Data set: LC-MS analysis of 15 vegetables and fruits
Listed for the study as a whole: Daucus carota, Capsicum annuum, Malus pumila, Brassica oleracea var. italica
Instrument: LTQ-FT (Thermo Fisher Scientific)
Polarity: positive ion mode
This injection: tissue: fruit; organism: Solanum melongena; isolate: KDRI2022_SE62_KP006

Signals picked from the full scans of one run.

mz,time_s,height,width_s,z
771.120,2429,3.3e5,16,-
770.320,2429,2.4e5,13,-
430.331,2429,1.5e5,13,-
963.149,2434,8.0e5,16,2
962.899,2434,7.0e5,16,2
770.520,2434,4.2e5,16,-
962.647,2434,3.3e5,16,-
803.202,2437,3.5e6,38,1
375.144,2440,1.9e5,27,1
707.183,2444,7.7e5,25,1
441.103,2444,3.1e5,27,1
980.908,2448,2.4e5,14,2
481.229,2448,2.3e5,14,1
980.658,2448,2.2e5,14,2
784.929,2448,1.9e5,14,-
784.729,2448,1.6e5,14,-
569.320,2452,2.1e5,12,2
965.256,2454,1.5e6,29,1
982.283,2454,4.2e5,33,1
693.350,2463,2.6e5,16,1
1020.986,2463,2.0e5,13,2
575.233,2465,2.0e5,17,1
1139.348,2465,1.7e5,13,-
953.256,2468,5.9e5,21,1
791.203,2468,2.4e5,21,1
985.850,2468,2.1e5,17,-
986.185,2468,1.8e5,13,-
973.820,2472,1.3e6,14,3
592.385,2472,3.9e5,19,1
979.832,2472,1.9e5,14,-
884.501,2476,5.5e6,19,1
919.250,2479,2.5e6,25,1
866.492,2479,2.2e5,13,1
464.206,2479,1.9e5,17,-
337.092,2485,2.1e5,21,-
757.197,2489,4.5e6,22,1
339.107,2494,9.7e5,22,1
981.398,2502,4.6e6,18,2
981.147,2502,3.9e6,18,2
785.319,2502,3.3e6,18,1
785.520,2502,3.1e6,18,-
785.119,2502,2.7e6,15,1
785.719,2502,2.2e6,18,-
980.898,2502,1.9e6,18,-
784.919,2502,1.3e6,18,-
785.920,2502,1.2e6,18,-
993.018,2502,7.0e5,15,-
992.768,2502,6.6e5,15,2
982.650,2502,4.4e5,15,-
993.518,2502,3.6e5,15,-
992.516,2502,3.2e5,15,-
1324.007,2507,4.5e5,15,-
636.242,2507,2.7e5,15,-
630.259,2512,5.1e5,28,1
811.230,2512,2.4e5,15,-
649.177,2512,2.1e5,15,-
473.202,2517,3.4e5,19,1
490.228,2517,2.3e5,19,1
464.206,2522,1.6e5,19,1
707.182,2526,4.4e5,19,-
756.212,2542,1.6e5,26,-
882.484,2552,1.2e6,15,1
611.160,2552,2.8e5,19,1
456.186,2557,7.9e5,19,1
464.206,2557,2.5e5,19,-
443.191,2557,2.0e5,24,-
369.117,2562,3.6e6,25,1
970.499,2562,2.7e6,20,1
707.182,2562,7.9e5,25,1
775.207,2566,1.5e5,20,1
785.192,2582,2.5e5,20,1
947.245,2582,2.0e5,30,1
866.490,2592,1.8e6,20,1
952.490,2592,7.3e5,20,1
1241.321,2603,6.5e5,23,1
878.453,2608,4.2e5,24,-
1227.388,2614,1.5e5,33,-
1115.901,2621,1.5e5,16,-
868.505,2625,4.3e5,21,1
511.102,2625,2.2e5,21,1
374.144,2636,1.8e5,22,1
866.489,2647,1.6e6,16,1
472.174,2652,2.4e5,25,1
884.500,2652,2.1e5,32,1
478.185,2665,4.5e5,20,-
994.501,2683,6.7e5,16,1
952.489,2688,3.3e6,21,1
595.166,2688,9.8e5,21,1
964.454,2693,6.5e5,19,1
695.218,2693,2.6e5,24,1
878.452,2698,5.4e6,14,1
716.401,2698,3.1e5,19,1
570.343,2698,2.3e5,14,-
478.185,2702,4.8e5,24,1
830.747,2702,2.0e5,19,3
785.192,2716,1.5e5,24,1
862.458,2740,1.5e7,20,1
952.492,2740,7.9e5,20,1
570.343,2740,3.7e5,20,-
716.401,2740,3.2e5,20,1
1099.711,2740,1.5e5,26,3
878.452,2750,1.8e5,27,1
835.229,2755,5.4e5,26,1
371.206,2757,1.9e5,20,1
525.196,2757,1.5e5,25,1
964.453,2770,3.5e5,23,1
474.190,2774,3.0e5,18,-
409.207,2774,2.2e5,24,1
892.469,2778,5.1e5,18,1
884.499,2802,5.2e7,17,1
576.390,2802,7.7e6,17,1
722.449,2802,6.7e6,17,1
414.337,2802,2.7e6,17,1
885.004,2802,1.1e6,17,-
738.444,2802,7.8e5,17,1
309.118,2802,2.2e5,17,-
451.268,2802,2.1e5,17,2
885.317,2802,2.0e5,13,-
677.021,2802,2.0e5,22,-
884.251,2802,1.8e5,17,2
884.136,2802,1.6e5,22,-
673.218,2802,1.6e5,22,-
935.248,2806,3.0e5,17,1
675.748,2806,1.5e5,41,-
1000.549,2811,8.0e6,18,1
948.455,2825,2.4e7,19,1
570.344,2825,4.9e5,14,1
802.402,2825,3.3e5,14,1
716.401,2825,2.8e5,14,1
884.500,2845,1.2e6,23,1
517.135,2845,7.3e5,24,1
609.218,2845,4.4e5,19,1
1131.525,2845,2.0e5,15,-
499.124,2845,1.6e5,28,-
868.504,2854,1.8e8,17,1
576.391,2854,9.3e6,17,1
722.450,2854,3.7e6,17,1
869.010,2854,3.6e6,13,-
414.337,2854,1.2e6,17,1
293.123,2854,8.5e5,17,1
868.142,2854,4.3e5,13,-
677.021,2854,3.9e5,22,-
675.749,2854,3.5e5,22,-
868.790,2854,3.3e5,13,-
614.739,2854,3.3e5,22,-
750.202,2854,3.3e5,22,-
868.202,2854,3.1e5,18,-
843.094,2854,2.3e5,22,-
173.707,2854,2.2e5,13,-
671.962,2854,1.9e5,22,-
964.827,2854,1.8e5,25,-
674.479,2854,1.7e5,22,-
870.329,2854,1.5e5,13,-
610.562,2854,1.5e5,22,-
612.642,2858,2.1e5,25,-
330.134,2867,2.5e5,19,1
867.475,2882,1.0e6,12,-
721.416,2882,2.7e5,12,-
575.358,2882,2.0e5,12,-
413.305,2882,1.9e5,12,-
1029.528,2882,1.7e5,18,1
1064.559,2882,1.6e5,22,1
885.486,2890,1.1e6,21,1
739.426,2890,1.1e6,21,1
577.373,2890,7.3e5,21,1
901.480,2890,1.7e5,21,1
1047.536,2895,6.5e6,21,1
773.192,2903,4.4e6,18,1
510.198,2916,2.0e5,17,1
610.349,2919,1.5e5,32,1
739.427,2923,1.6e6,29,1
577.373,2923,4.4e5,15,1
1031.541,2927,3.2e7,22,1
885.487,2927,1.3e6,22,1
1066.581,2927,2.9e5,26,1
1177.603,2927,1.5e5,22,-
1031.959,2927,1.5e5,22,-
457.207,2931,7.6e5,19,1
1010.546,2935,4.6e5,14,2
993.028,2935,3.8e5,15,2
677.020,2935,2.7e5,25,-
675.748,2935,2.4e5,25,-
954.203,2935,2.0e5,21,-
614.739,2935,1.9e5,25,-
750.201,2935,1.7e5,25,-
843.093,2935,1.7e5,25,-
954.506,2938,6.6e7,14,1
576.390,2938,3.4e6,14,1
955.009,2938,1.4e6,14,1
808.450,2938,1.3e6,17,1
722.449,2938,1.2e6,14,1
414.337,2938,6.3e5,14,1
379.124,2938,4.8e5,14,-
954.780,2938,2.7e5,14,-
954.078,2938,2.0e5,14,-
955.798,2938,1.7e5,14,-
803.204,2948,2.0e5,16,1
953.472,2970,2.9e5,17,-
608.333,2984,3.3e5,20,1
679.297,3009,9.7e5,18,1
